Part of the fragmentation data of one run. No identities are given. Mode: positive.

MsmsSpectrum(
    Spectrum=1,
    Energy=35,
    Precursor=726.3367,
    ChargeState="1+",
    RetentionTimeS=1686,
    Mz=[213.0436,225.2094,343.3185,540.4220,564.0923,579.1837,642.8941,660.8733,682.4080,710.8017],
    intensity=[0.51,0.17,0.12,0.32,1.00,0.14,0.23,0.20,0.60,0.94]
)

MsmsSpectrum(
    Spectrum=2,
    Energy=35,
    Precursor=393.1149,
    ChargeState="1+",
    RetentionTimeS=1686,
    Mz=[149.0353,159.0369,166.9680,215.0999,230.1640,231.1213,261.1512,264.2102,269.2351,275.1525,278.7591,280.1998,293.2960,307.3842,333.0446,334.2202,345.1801,347.1336,357.2510,365.1530,374.3152,375.1572],
    intensity=[0.22,0.06,0.12,0.07,0.07,0.14,1.00,0.05,0.17,0.39,0.17,0.10,0.06,0.14,0.11,0.06,0.08,0.08,0.08,0.06,0.34,0.69]
)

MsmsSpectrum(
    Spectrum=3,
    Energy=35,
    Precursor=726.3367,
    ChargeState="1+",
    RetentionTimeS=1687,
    Mz=[315.9294,373.2009,378.2602,403.1187,408.3221,431.1813,461.1031,490.0948,498.3386,505.3093,552.6115,563.2341,581.3428,637.3067],
    intensity=[0.44,0.51,0.48,0.36,0.36,0.35,0.42,1.00,0.14,0.99,0.23,0.48,1.00,0.50]
)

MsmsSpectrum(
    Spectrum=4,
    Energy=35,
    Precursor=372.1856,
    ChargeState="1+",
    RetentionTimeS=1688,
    Mz=[114.9816,132.9964,150.0247,162.9153,192.9299,222.8547,257.8880,258.8665,294.9059,354.1436,354.8849],
    intensity=[0.05,0.03,0.02,0.03,0.06,0.25,0.03,0.26,1.00,0.10,0.44]
)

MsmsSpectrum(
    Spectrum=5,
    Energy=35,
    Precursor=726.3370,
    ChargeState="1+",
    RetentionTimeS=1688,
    Mz=[318.0867,461.7188,470.7547,477.3160,495.1476,551.9465,553.6451,692.0969,708.3607],
    intensity=[0.28,0.27,0.37,1.00,0.99,0.26,0.21,0.68,0.29]
)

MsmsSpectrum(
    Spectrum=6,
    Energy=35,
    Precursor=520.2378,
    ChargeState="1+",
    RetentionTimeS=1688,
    Mz=[165.9912,298.0359],
    intensity=[1.00,0.07]
)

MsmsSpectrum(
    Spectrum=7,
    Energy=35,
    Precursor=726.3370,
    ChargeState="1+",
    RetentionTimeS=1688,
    Mz=[204.0741,378.3210,388.1282,408.1623,419.2350,501.3099,503.2844,505.0494,515.3726,519.5626,534.2655,536.0336,551.3094,579.1349,590.9630,595.2257,637.1507,640.3101,681.3345,695.0165,709.2007],
    intensity=[0.10,0.31,0.37,1.00,0.13,0.16,0.40,0.16,0.14,0.16,0.25,0.22,0.15,0.18,0.44,0.42,0.17,0.38,0.22,0.06,0.19]
)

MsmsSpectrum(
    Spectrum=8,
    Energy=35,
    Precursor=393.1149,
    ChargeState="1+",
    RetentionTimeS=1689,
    Mz=[112.9083,148.8980,167.0350,201.0515,205.1224,230.0724,230.9466,243.1520,259.9579,261.0771,269.1625,275.1090,278.0783,292.9899,300.2184,310.3302,322.8938,335.2328,349.2062,356.8760,363.3596,375.1069],
    intensity=[0.04,0.06,0.05,0.04,0.05,0.08,0.12,0.11,0.10,1.00,0.06,0.26,0.17,0.03,0.08,0.04,0.09,0.11,0.11,0.12,0.10,0.14]
)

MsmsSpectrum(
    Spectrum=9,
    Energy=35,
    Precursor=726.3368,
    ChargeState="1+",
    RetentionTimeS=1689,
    Mz=[498.4791,515.8059,546.1041,568.7965,593.3290,594.3161,646.3314,650.9544,708.4698],
    intensity=[0.58,0.17,0.17,0.37,0.24,0.46,1.00,0.74,0.92]
)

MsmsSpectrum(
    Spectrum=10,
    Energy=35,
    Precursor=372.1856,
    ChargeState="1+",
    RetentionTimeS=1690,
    Mz=[114.9555,162.9629,192.8053,222.2646,223.0088,239.9483,240.9858,257.9260,258.8279,277.0869,294.3530,295.0637,354.7938],
    intensity=[0.08,0.03,0.08,0.03,0.23,0.03,0.02,0.04,0.27,0.02,0.18,1.00,0.68]
)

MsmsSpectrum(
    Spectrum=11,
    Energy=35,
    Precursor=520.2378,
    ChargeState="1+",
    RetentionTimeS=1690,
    Mz=[166.0155,298.1445],
    intensity=[1.00,0.05]
)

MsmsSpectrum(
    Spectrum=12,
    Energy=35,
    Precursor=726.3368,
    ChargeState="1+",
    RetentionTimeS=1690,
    Mz=[269.3303,371.8498,418.0078,421.3244,493.4305,515.1122,571.8143,650.9087,655.9362,696.9086,709.0366,718.3024],
    intensity=[0.58,0.28,0.17,0.14,0.25,0.21,0.35,0.64,0.16,0.36,0.47,1.00]
)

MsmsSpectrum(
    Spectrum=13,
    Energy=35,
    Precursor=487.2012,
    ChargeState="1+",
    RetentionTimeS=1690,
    Mz=[253.2727,264.8896,295.0984,310.3727,322.0858,324.3487,325.1808,330.3107,352.0880,353.1863,371.3905,372.3849,375.2672,383.1635,389.3810,406.8796,427.2187,443.4944,455.0714,458.9443,469.2533,477.9705],
    intensity=[0.23,0.55,0.48,0.20,0.26,0.23,0.95,0.27,0.32,0.25,0.27,0.23,0.34,0.20,1.00,0.19,0.27,0.49,0.32,0.21,0.72,0.41]
)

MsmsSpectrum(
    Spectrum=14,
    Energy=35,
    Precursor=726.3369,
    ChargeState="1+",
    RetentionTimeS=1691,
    Mz=[454.8866,594.5081],
    intensity=[0.17,1.00]
)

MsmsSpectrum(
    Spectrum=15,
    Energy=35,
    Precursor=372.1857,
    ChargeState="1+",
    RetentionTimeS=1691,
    Mz=[114.9867,133.0242,150.0745,162.9870,222.9224,239.9699,241.0005,257.9284,295.1086,352.9614,353.8206,354.7597],
    intensity=[0.06,0.02,0.03,0.03,0.29,0.03,0.02,0.02,1.00,0.02,0.06,0.61]
)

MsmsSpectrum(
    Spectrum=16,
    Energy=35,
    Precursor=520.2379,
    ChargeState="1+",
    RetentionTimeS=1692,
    Mz=[165.9992,298.1093],
    intensity=[1.00,0.07]
)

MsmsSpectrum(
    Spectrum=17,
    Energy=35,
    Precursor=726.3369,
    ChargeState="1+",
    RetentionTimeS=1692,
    Mz=[340.1033,372.6638,403.2747,499.4799,581.3006,643.4816,683.6553,692.1596,709.4889],
    intensity=[0.68,0.13,0.49,0.30,1.00,0.28,0.38,0.47,0.75]
)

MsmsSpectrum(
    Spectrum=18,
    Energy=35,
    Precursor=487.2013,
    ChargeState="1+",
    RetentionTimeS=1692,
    Mz=[228.9498,295.2084,311.0523,325.3693,339.3943,354.1964,358.3039,373.9965,375.8932,383.0019,386.2282,389.3308,408.1621,423.2616,426.3573,441.4014,442.2390,443.3820,451.1667,469.3561,470.2760,474.1462],
    intensity=[0.14,0.37,0.18,0.15,0.13,0.18,0.75,0.21,0.41,0.88,0.32,0.23,0.16,0.15,0.13,0.15,0.18,0.30,0.20,1.00,0.17,0.31]
)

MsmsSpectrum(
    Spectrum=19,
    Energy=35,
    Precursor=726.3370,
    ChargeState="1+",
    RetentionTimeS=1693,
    Mz=[208.2255,435.0556,580.2900,707.7080],
    intensity=[0.35,0.52,0.29,1.00]
)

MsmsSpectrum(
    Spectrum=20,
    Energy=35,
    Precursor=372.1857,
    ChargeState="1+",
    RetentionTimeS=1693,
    Mz=[114.9305,132.9330,162.9584,192.8845,222.8770,258.1417,258.7909,294.2286,295.0320,354.6683],
    intensity=[0.07,0.02,0.03,0.07,0.26,0.05,0.27,0.14,1.00,0.62]
)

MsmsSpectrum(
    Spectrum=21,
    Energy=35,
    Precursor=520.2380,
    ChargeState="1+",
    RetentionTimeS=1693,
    Mz=[166.0179,298.1359],
    intensity=[1.00,0.06]
)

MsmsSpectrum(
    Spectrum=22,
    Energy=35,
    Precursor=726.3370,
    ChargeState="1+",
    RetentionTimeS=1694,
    Mz=[302.3313,504.6993,511.1313,524.5374,560.7083,571.3447,691.6616],
    intensity=[0.64,0.27,0.54,0.34,0.27,1.00,0.26]
)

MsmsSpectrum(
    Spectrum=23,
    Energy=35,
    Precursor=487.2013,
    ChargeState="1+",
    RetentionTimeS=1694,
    Mz=[226.2583,265.0339,277.8612,295.1525,309.2670,321.8785,343.1815,352.2114,354.1293,358.2546,367.3385,372.2716,381.8423,395.2522,405.2523,408.8932,420.6746,426.7008,431.3340,442.8130,444.2221,468.9143],
    intensity=[0.30,0.41,0.23,0.35,0.33,0.40,0.27,0.21,0.22,0.30,0.17,0.23,0.31,0.22,0.23,0.22,0.25,0.20,0.17,0.42,0.26,1.00]
)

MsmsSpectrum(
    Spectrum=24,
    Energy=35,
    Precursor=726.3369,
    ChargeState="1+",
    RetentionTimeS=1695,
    Mz=[415.3408,531.6218,564.2394,633.0654,665.3892,708.4227,709.5449],
    intensity=[0.96,0.26,1.00,0.34,0.22,0.59,0.27]
)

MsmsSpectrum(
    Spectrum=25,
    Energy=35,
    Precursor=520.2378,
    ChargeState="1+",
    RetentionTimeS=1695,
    Mz=[166.0343,298.0668],
    intensity=[1.00,0.07]
)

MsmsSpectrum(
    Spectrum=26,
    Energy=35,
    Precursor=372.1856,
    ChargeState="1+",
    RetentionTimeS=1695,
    Mz=[114.9771,132.9746,162.8894,192.7675,222.8137,257.9169,258.8883,294.8540],
    intensity=[0.05,0.02,0.03,0.06,0.24,0.05,0.24,1.00]
)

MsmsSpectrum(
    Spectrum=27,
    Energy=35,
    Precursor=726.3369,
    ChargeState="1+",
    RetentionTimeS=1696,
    Mz=[453.2067,485.4976,505.0906,549.0657,565.2629,708.8506],
    intensity=[0.11,0.31,1.00,0.23,0.05,0.76]
)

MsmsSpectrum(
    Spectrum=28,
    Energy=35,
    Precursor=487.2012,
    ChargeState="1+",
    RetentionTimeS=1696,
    Mz=[229.0543,239.9315,307.2922,340.2150,358.0754,367.3097,371.2507,375.6956,383.1864,386.2046,400.2439,429.3487,433.4912,441.7062,443.5270,451.2289,452.2950,456.9301,467.0358,468.4449,469.3032,478.3691],
    intensity=[0.29,0.23,0.29,0.26,0.39,0.43,0.53,0.63,0.28,0.29,0.60,0.27,0.46,0.39,0.46,0.25,0.25,0.24,0.24,0.48,1.00,0.96]
)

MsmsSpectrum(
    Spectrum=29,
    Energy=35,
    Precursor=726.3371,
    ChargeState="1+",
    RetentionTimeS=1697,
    Mz=[252.0644,312.0341,369.4550,415.0121,498.5189,523.3328,543.4000,590.6204,654.8666,708.7701,713.2282],
    intensity=[0.89,0.33,0.22,0.32,0.30,0.57,0.24,0.29,0.47,0.68,1.00]
)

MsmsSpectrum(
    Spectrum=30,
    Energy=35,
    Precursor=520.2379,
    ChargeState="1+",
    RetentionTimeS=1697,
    Mz=[166.0112,298.0573],
    intensity=[1.00,0.05]
)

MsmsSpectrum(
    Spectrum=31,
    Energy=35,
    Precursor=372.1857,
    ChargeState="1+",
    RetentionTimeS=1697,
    Mz=[114.9328,150.0906,192.9910,222.9671,258.0835,258.7571,294.9862,354.0249,354.8495],
    intensity=[0.06,0.02,0.05,0.22,0.05,0.22,1.00,0.14,0.49]
)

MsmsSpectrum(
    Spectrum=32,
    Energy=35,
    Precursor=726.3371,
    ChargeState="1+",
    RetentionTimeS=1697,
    Mz=[268.9760,281.1361,372.3275,409.1273,415.1842,434.2183,473.8173,505.4140,519.5496,531.2376,549.3041,571.4885,590.9597,645.5895,665.6714,709.4750],
    intensity=[0.45,0.19,0.65,0.12,0.42,0.13,0.49,0.20,1.00,0.27,0.21,0.14,0.23,0.35,0.17,0.64]
)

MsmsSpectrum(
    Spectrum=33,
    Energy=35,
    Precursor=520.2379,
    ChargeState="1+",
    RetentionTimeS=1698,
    Mz=[166.0633,167.0890,297.9819,298.9356,301.7139,342.8528,343.9482,357.7414,389.2585,403.3069,483.2728,492.1402,501.1934,503.4365,512.4248],
    intensity=[1.00,0.60,0.05,0.02,0.02,0.04,0.03,0.02,0.05,0.12,0.03,0.06,0.02,0.04,0.03]
)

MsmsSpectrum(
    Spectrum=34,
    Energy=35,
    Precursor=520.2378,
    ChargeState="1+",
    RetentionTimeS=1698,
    Mz=[165.9745,298.1045],
    intensity=[1.00,0.06]
)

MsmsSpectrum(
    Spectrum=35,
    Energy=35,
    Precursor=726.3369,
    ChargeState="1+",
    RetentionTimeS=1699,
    Mz=[329.2792,415.0482,471.6552,514.7110,527.6260,552.1851,577.1860,597.5309,638.5612,672.1838,708.5522],
    intensity=[0.15,0.48,0.32,0.20,0.26,0.61,0.77,1.00,0.86,0.25,0.26]
)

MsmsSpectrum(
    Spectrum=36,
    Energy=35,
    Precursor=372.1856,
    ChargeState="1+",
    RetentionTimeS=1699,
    Mz=[114.8929,162.9028,192.8275,222.9357,239.9070,258.1426,258.9057,294.8663,353.7352,354.6892],
    intensity=[0.06,0.02,0.07,0.20,0.02,0.06,0.20,1.00,0.06,0.53]
)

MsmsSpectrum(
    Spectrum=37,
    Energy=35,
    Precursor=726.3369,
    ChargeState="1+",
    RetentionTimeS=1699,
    Mz=[329.0218,409.4211,438.8928,478.4036,504.2130,505.1571,512.0828,546.1807,547.2435,549.7116,550.9014,551.5856,553.6055,571.3975,610.3132,628.6201,683.6329,692.4313,704.9948,709.0493,710.7568,713.1944],
    intensity=[0.18,0.18,0.12,0.14,0.40,0.16,0.12,0.08,0.12,0.20,0.33,0.20,0.22,1.00,0.11,0.08,0.44,0.06,0.55,0.13,0.16,0.93]
)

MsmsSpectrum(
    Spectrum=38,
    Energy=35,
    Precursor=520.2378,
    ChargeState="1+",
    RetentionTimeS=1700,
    Mz=[166.0061,167.1071,298.2858,299.1971,343.8474,370.7010,371.7819,389.1280,403.1577,472.9689,502.6674,503.3483],
    intensity=[1.00,0.41,0.06,0.02,0.03,0.03,0.03,0.02,0.05,0.04,0.03,0.07]
)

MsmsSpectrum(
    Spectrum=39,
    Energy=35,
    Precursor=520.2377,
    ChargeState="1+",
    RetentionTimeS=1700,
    Mz=[166.0247,298.1609],
    intensity=[1.00,0.05]
)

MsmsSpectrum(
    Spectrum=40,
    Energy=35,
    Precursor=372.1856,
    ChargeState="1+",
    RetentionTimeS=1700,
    Mz=[114.9478,132.9757,162.8668,192.7823,222.9041,239.9673,240.9569,258.8117,276.9200,294.3055,295.0016,352.9958,353.8531,354.8009],
    intensity=[0.08,0.03,0.04,0.09,0.25,0.03,0.02,0.32,0.02,0.19,1.00,0.03,0.05,0.65]
)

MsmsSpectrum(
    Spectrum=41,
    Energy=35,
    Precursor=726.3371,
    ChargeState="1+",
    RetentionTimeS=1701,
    Mz=[255.2630,271.1578,329.1838,445.1909,476.1173,504.5238,525.2539,527.6049,556.1337,560.2310,560.9565,565.2300,594.4619,622.3911,634.1926,661.0222,661.7022,682.4953,690.8594,708.7925],
    intensity=[0.58,0.22,0.24,0.28,0.16,0.87,0.32,0.18,0.95,0.32,0.39,0.13,0.92,0.70,1.00,0.59,0.19,0.77,0.66,0.59]
)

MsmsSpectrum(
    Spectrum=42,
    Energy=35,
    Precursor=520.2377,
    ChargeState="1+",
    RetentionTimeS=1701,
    Mz=[166.0163,167.0545,298.1379,299.0730,343.9151,370.9301,403.1754,477.5737,496.0508,503.0677,513.6755],
    intensity=[1.00,0.48,0.06,0.05,0.04,0.05,0.09,0.03,0.02,0.05,0.05]
)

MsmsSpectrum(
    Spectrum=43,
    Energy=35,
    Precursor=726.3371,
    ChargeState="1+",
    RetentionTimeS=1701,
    Mz=[354.3020,389.4125,402.1230,460.4129,461.2346,478.3720,489.8143,504.8126,571.4640,610.6683,621.0502,642.7808,662.3447,683.2497,683.9240,691.5106,694.8635,709.1485,710.8343],
    intensity=[0.13,0.08,0.18,0.06,0.09,0.07,0.16,0.22,1.00,0.14,0.07,0.47,0.48,0.19,0.17,0.14,0.06,0.41,0.28]
)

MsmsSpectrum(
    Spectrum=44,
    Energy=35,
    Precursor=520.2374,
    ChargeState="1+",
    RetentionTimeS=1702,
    Mz=[166.0233,298.1842],
    intensity=[1.00,0.06]
)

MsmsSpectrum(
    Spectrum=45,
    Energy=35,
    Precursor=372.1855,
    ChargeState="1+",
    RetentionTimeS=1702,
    Mz=[114.9173,132.9685,149.9841,162.8393,192.8916,222.9951,257.9431,258.8777,276.7809,294.8998,353.3531,354.6871],
    intensity=[0.06,0.02,0.02,0.03,0.07,0.18,0.04,0.25,0.02,1.00,0.04,0.57]
)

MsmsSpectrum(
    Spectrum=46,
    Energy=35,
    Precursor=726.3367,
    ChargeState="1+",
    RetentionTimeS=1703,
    Mz=[227.1480,249.2518,335.9995,372.0870,384.1831,387.3378,402.1363,410.3760,415.3522,454.1926,478.3378,494.3216,504.2986,607.9717,666.7496,690.0159,690.7249,693.7127,707.5786,708.3602],
    intensity=[0.31,0.19,0.32,0.86,0.15,0.47,0.15,0.17,1.00,0.24,0.16,0.10,0.34,0.58,0.06,0.17,0.23,0.43,0.46,0.62]
)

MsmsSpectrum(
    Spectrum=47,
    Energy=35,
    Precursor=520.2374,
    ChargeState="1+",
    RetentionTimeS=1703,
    Mz=[166.0458,167.0433,226.1594,298.0939,299.1608,339.3318,342.8637,403.1558,430.9205,485.3315,503.3043,504.4373],
    intensity=[1.00,0.50,0.03,0.05,0.04,0.03,0.03,0.10,0.02,0.02,0.03,0.03]
)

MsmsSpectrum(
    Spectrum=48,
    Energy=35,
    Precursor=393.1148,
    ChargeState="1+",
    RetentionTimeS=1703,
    Mz=[145.0147,148.9720,150.1161,177.0106,230.2795,231.1205,246.1183,261.1258,263.0824,269.1798,274.9547,278.8722,302.2218,311.0461,317.1833,337.0953,347.1252,347.9714,349.1418,374.2081,375.2874,376.2601],
    intensity=[0.08,0.29,0.08,0.07,0.12,0.07,0.29,1.00,0.18,0.23,0.91,0.12,0.10,0.13,0.09,0.08,0.24,0.09,0.25,0.75,0.60,0.08]
)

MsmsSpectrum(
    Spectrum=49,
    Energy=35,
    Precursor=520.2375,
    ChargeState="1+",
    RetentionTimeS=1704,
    Mz=[165.9966,298.1095],
    intensity=[1.00,0.05]
)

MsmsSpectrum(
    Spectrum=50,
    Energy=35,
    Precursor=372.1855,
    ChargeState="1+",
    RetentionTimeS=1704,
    Mz=[114.9957,162.8815,164.9987,166.0840,193.0011,223.0065,294.8925,353.3465,354.7054],
    intensity=[0.06,0.04,0.03,0.03,0.06,0.19,1.00,0.04,0.61]
)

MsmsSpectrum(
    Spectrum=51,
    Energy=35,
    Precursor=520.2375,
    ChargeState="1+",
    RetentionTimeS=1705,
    Mz=[166.0651,167.0752,299.2311,401.1665,403.0523,482.8039],
    intensity=[1.00,0.51,0.05,0.03,0.16,0.02]
)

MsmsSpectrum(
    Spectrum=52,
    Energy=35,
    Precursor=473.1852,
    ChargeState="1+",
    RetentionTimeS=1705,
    Mz=[134.9605,166.1572,245.1240,246.8835,271.0729,289.0411,292.2873,307.9910,310.1466,311.3090,321.1787,339.2839,340.2146,355.1555,385.2303,415.0487,427.2743,429.1830,436.9184,454.3624,455.3044,464.5460],
    intensity=[0.21,0.18,0.20,0.14,0.12,0.14,0.20,0.20,0.42,0.22,0.27,0.18,0.16,1.00,0.14,0.20,0.19,0.52,0.15,0.40,0.77,0.20]
)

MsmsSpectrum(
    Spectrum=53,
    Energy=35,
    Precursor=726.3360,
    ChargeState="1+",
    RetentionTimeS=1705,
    Mz=[274.1156,282.3026,329.2552,370.3060,409.1428,435.2877,486.0420,527.6920,597.4428,604.2205,610.3426,611.2466,612.4374,658.3878,661.2436,680.2681,690.4380,694.1152,700.5293,708.3035,708.9360,714.4157],
    intensity=[0.25,0.12,0.44,0.08,0.10,0.33,0.24,0.25,0.51,0.56,0.08,0.09,0.18,0.11,0.52,0.12,0.15,0.54,0.21,0.48,0.89,1.00]
)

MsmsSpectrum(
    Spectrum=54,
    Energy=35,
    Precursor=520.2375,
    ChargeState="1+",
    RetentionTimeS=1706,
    Mz=[165.9781,298.1013],
    intensity=[1.00,0.06]
)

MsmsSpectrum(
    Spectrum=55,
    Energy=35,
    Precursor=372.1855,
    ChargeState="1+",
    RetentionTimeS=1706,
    Mz=[114.9410,133.0537,162.8596,165.0421,166.1122,193.0264,223.0886,257.9149,258.8080,294.8876,353.7015,354.7248],
    intensity=[0.07,0.02,0.03,0.05,0.06,0.06,0.18,0.04,0.27,1.00,0.08,0.60]
)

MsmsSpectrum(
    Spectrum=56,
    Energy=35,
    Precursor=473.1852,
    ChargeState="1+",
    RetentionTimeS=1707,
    Mz=[135.0920,166.0351,167.0392,307.0640,308.1610,310.3331,315.3308,320.9342,337.2033,338.3801,354.3363,355.1129,357.4423,360.4145,372.9733,411.8151,414.3635,427.1531,427.9615,429.2704,454.5235,455.4875],
    intensity=[0.14,0.32,0.16,0.12,0.17,0.41,0.14,0.11,0.11,0.22,0.16,1.00,0.13,0.14,0.18,0.17,0.17,0.15,0.19,0.78,0.69,0.44]
)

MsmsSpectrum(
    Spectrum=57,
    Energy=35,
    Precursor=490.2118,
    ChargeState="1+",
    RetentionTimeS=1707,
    Mz=[162.8877,166.1867,270.2904,293.0134,295.8875,296.7811,302.9101,305.2426,310.1971,320.8984,335.1778,337.8035,338.9764,354.0699,372.0911,419.1174,427.4920,443.2309,445.4829,471.0633,472.3146,473.0085],
    intensity=[0.07,0.06,0.04,0.18,0.08,0.19,0.06,0.04,0.05,0.41,0.05,0.07,0.61,0.04,0.06,0.04,0.04,0.04,0.05,0.11,0.82,1.00]
)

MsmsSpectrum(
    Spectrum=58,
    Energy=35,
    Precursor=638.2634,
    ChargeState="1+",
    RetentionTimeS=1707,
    Mz=[284.9815,293.1087,302.8200,310.9478,320.8569,338.8620,385.2812,433.6922,461.8606,462.4850,472.2279,472.9512,476.1251,504.0515,505.8031,530.0375,568.5231,577.6146,584.2383,603.3419,619.0799,620.1317],
    intensity=[0.15,0.36,0.14,0.24,0.99,1.00,0.13,0.11,0.09,0.11,0.22,0.62,0.13,0.37,0.10,0.09,0.13,0.21,0.14,0.14,0.15,0.10]
)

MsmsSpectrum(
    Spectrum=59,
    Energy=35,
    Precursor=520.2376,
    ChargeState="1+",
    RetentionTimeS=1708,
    Mz=[165.9808,298.1747,502.1372],
    intensity=[1.00,0.08,0.04]
)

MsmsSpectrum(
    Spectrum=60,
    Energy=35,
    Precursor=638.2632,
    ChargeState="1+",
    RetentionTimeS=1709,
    Mz=[242.8056,285.1761,293.1036,296.6860,303.0552,320.8883,326.8258,337.9724,338.9351,397.2316,409.3264,437.9072,461.9101,472.7993,487.1797,504.3882,518.8616,552.2540,576.5901,601.4775,619.1603,620.2925],
    intensity=[0.04,0.10,0.42,0.28,0.07,0.93,0.06,0.05,0.91,0.08,0.05,0.05,0.24,1.00,0.06,0.13,0.07,0.07,0.07,0.05,0.14,0.20]
)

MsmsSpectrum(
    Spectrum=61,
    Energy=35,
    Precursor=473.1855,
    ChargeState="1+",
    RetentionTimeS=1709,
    Mz=[166.0722,187.1319,289.2784,293.2947,308.0971,310.3020,311.1627,320.7388,337.2181,338.8932,355.0656,372.9437,387.2870,398.1251,427.3387,429.3109,437.1073,454.3837,455.3438,456.3021,463.7173,464.4270],
    intensity=[0.28,0.15,0.18,0.27,0.20,0.72,0.34,0.20,0.26,0.27,1.00,0.14,0.23,0.14,0.17,0.70,0.13,0.37,0.56,0.24,0.35,0.25]
)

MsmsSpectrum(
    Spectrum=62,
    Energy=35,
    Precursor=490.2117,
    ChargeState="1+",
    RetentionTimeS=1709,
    Mz=[163.0190,166.0592,285.2126,290.9634,293.2821,296.1492,296.8081,306.2432,320.9039,334.8761,335.8644,338.9518,358.3765,370.2432,371.9298,373.8891,445.2387,449.8750,454.3754,472.0973,472.8871,480.8978],
    intensity=[0.10,0.13,0.04,0.03,0.09,0.07,0.07,0.03,0.33,0.06,0.03,0.48,0.04,0.03,0.04,0.04,0.05,0.03,0.04,0.71,1.00,0.08]
)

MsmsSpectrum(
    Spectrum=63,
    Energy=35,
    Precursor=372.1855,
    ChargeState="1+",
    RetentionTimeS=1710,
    Mz=[114.9011,120.0217,132.8442,162.8820,164.9407,166.0191,210.1868,222.9572,240.0495,241.1582,258.2285,258.9735,279.7417,294.2073,295.0962,326.1318,327.3511,353.4015,354.2392,354.9201,362.3760],
    intensity=[0.06,0.04,0.02,0.03,0.13,0.13,0.03,0.22,0.03,0.03,0.11,0.22,0.02,0.13,1.00,0.03,0.03,0.09,0.26,0.55,0.03]
)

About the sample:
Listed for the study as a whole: Petroselinum crispum, blank sample
Acquired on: LTQ-FT (Thermo Fisher Scientific)
Sample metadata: tissue: shoot; cultivar: Paramount; organism: Petroselinum crispum; treatment: cultivation shelf grown, 34S labeled
Study: LC-MS analysis of parsley
